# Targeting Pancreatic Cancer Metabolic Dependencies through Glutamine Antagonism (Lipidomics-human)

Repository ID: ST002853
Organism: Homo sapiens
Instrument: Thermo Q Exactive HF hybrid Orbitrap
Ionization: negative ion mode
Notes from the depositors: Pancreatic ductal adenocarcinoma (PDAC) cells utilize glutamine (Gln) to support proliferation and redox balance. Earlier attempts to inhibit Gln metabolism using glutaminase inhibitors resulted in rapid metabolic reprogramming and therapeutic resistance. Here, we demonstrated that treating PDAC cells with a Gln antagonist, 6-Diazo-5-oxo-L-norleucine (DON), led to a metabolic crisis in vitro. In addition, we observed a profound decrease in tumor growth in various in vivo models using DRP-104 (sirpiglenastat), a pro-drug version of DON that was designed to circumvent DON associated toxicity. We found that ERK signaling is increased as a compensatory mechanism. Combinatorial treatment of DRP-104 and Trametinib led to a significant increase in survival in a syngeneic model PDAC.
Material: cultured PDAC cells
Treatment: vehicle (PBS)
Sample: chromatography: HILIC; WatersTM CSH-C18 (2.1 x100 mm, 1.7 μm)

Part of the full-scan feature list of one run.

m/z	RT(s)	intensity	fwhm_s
112.9994	210	2.9e4	19
108.0190	210	2.9e4	13
137.0235	210	2.2e4	14
68.0130	210	2.1e4	7
136.0158	210	2.0e4	8
149.9681	211	1.1e5	7
213.0548	211	1.0e5	16
156.9421	211	4.3e4	27
131.0704	211	2.6e4	9
179.0100	211	2.0e4	17
178.0528	211	1.9e4	21
69.0048	213	1.2e5	5
180.0328	213	8.0e4	17
121.5339	213	5.9e4	10
220.0638	213	4.2e4	33
121.5126	213	4.0e4	22
77.7577	213	3.2e4	10
77.7454	213	2.6e4	27
162.9583	213	1.9e4	20
107.0548	214	2.3e4	19
106.0593	217	5.9e4	19
124.0505	217	2.4e4	8
114.0547	218	1.8e4	13
157.1224	219	5.8e4	46
169.0972	219	4.6e4	25
91.0050	219	3.9e4	12
170.9959	219	3.1e4	57
225.1597	219	2.5e4	25
77.7798	221	3.6e4	13
121.4925	221	2.6e4	9
162.9593	221	2.4e4	25
371.0578	221	2.3e4	22
121.4683	221	2.2e4	13
92.9999	222	5.0e4	33
166.9778	222	4.6e4	6
107.9327	222	4.1e4	84
121.5358	222	4.0e4	13
234.0759	222	3.3e4	29
77.7911	222	2.4e4	10
106.0599	223	5.5e4	8
133.0509	223	5.3e4	13
94.9627	223	4.0e4	8
121.4906	223	3.8e4	25
121.5344	223	3.6e4	16
91.0369	223	3.3e4	9
77.7571	223	3.0e4	10
144.0560	223	2.5e4	5
168.9764	223	2.0e4	7
106.0203	224	6.6e4	30
91.0052	224	3.9e4	8
107.0151	224	3.1e4	8
194.9048	224	1.8e4	66
157.0512	226	4.2e4	13
135.0441	226	3.4e4	8
77.7575	226	2.8e4	10
121.4913	226	2.8e4	14
199.1693	226	2.3e4	28
171.1385	226	1.9e4	42
156.9423	227	4.4e4	8
152.0369	227	3.3e4	7
146.0240	227	2.8e4	31
77.7805	227	2.1e4	8
91.0364	228	3.6e4	9
93.0175	228	3.1e4	21
122.9662	228	2.4e4	36
106.0594	230	8.4e4	8
148.0502	230	6.0e4	12
136.0502	230	4.9e4	16
107.0550	230	4.0e4	8
94.9959	230	3.5e4	9
177.0776	230	3.0e4	18
149.0463	230	2.3e4	7
190.0731	230	2.1e4	10
122.0347	231	3.7e4	15
121.4873	232	2.2e4	7
115.0387	234	6.3e4	23
94.9628	235	3.5e4	15
107.9330	235	3.2e4	20
91.0053	235	3.0e4	13
77.7556	235	2.1e4	13
125.8986	238	4.0e4	25
154.9467	239	3.7e4	36
147.0668	239	3.3e4	21
77.7787	240	1.9e4	26
77.7560	240	1.9e4	10
94.9965	242	3.1e4	8
94.9632	242	2.8e4	7
114.9350	245	1.2e5	25
156.9422	245	4.6e4	10
188.0921	246	8.7e4	43
169.0974	246	4.5e4	27
354.0510	246	2.9e4	23
121.5331	246	2.0e4	18
132.0473	249	1.8e4	22
134.8642	250	2.7e4	36
130.0398	254	8.0e4	14
108.0383	254	2.5e4	49
68.0130	254	1.9e4	18
163.0615	256	9.2e4	16
106.0203	256	7.3e4	8
107.0149	256	3.3e4	8
121.4901	256	2.3e4	16
189.0768	256	2.2e4	11
108.0192	256	1.9e4	21
77.7565	256	1.8e4	7
157.0512	257	3.7e4	18
162.9022	257	3.0e4	12
107.0555	257	2.7e4	22
82.0286	257	2.5e4	11
91.0056	257	1.8e4	9
162.9015	258	2.2e4	15
156.9421	261	4.6e4	26
94.9962	261	3.5e4	20
77.7787	261	1.9e4	13
91.0366	262	2.4e4	50
198.9530	262	1.8e4	72
106.0597	265	7.9e4	19
157.0506	266	8.5e4	9
136.0503	266	6.6e4	15
106.0204	266	6.0e4	13
150.0664	266	4.5e4	15
107.0154	266	2.8e4	13
162.0665	266	2.4e4	26
77.7558	266	2.2e4	9
121.5331	266	2.2e4	9
93.0175	266	2.0e4	30
162.9588	268	2.7e4	45
165.0765	268	2.6e4	8
121.4898	268	2.3e4	16
94.9957	269	3.2e4	9
188.9384	269	2.1e4	17
77.7791	269	2.0e4	9
106.0593	270	6.9e4	7
121.0395	270	3.3e4	16
172.0622	270	2.8e4	30
82.0286	270	2.8e4	11
125.8986	272	3.5e4	19
177.0773	272	2.6e4	7
167.0567	272	1.8e4	19
94.9963	273	3.6e4	13
170.9960	273	2.7e4	8
165.9785	273	2.3e4	18
134.8640	273	2.2e4	15
121.5313	273	2.2e4	8
94.9629	274	3.7e4	15
154.9464	277	5.6e4	25
162.9593	277	3.4e4	46
121.5334	278	2.3e4	19
176.0381	278	2.3e4	34
121.4890	278	2.1e4	14
81.0446	280	1.2e5	7
118.0397	280	1.2e5	8
148.0504	280	8.3e4	8
136.0503	280	8.2e4	8
122.0346	280	6.7e4	8
186.0776	280	6.4e4	45
147.0661	280	6.3e4	8
90.0085	280	6.3e4	8
159.0668	280	6.2e4	24
95.0236	280	5.2e4	7
134.0344	280	4.3e4	9
165.0772	280	4.2e4	19
108.0192	280	3.6e4	9
177.0776	280	3.4e4	20
172.0612	280	3.1e4	11
198.0780	280	3.1e4	24
149.0452	280	2.8e4	8
77.7554	280	2.6e4	5
68.0130	280	2.4e4	7
162.0662	280	2.4e4	18
158.0466	280	2.2e4	9
225.0883	280	2.2e4	27
200.0928	280	2.1e4	9
121.5110	280	2.0e4	14
184.0626	280	1.8e4	15
171.0667	281	1.0e5	8
110.0346	281	9.8e4	5
157.0509	281	7.9e4	12
130.0398	281	7.7e4	9
150.0660	281	5.4e4	7
213.0884	281	3.5e4	24
124.0502	281	3.3e4	8
121.4882	281	2.9e4	9
96.0552	281	2.9e4	34
173.0825	281	2.5e4	21
144.0559	281	2.2e4	12
146.0716	281	1.9e4	8
159.0661	282	5.0e4	16
189.0776	282	2.9e4	4
176.0372	282	2.7e4	32
190.0731	282	2.1e4	27
135.9696	284	3.3e4	72
94.9957	287	3.4e4	22
125.8987	287	3.4e4	16
169.0972	288	4.6e4	50
157.1226	288	3.8e4	49
150.0006	288	2.5e4	68
94.9625	289	3.8e4	12
162.9592	289	3.4e4	15
121.5343	289	2.1e4	20
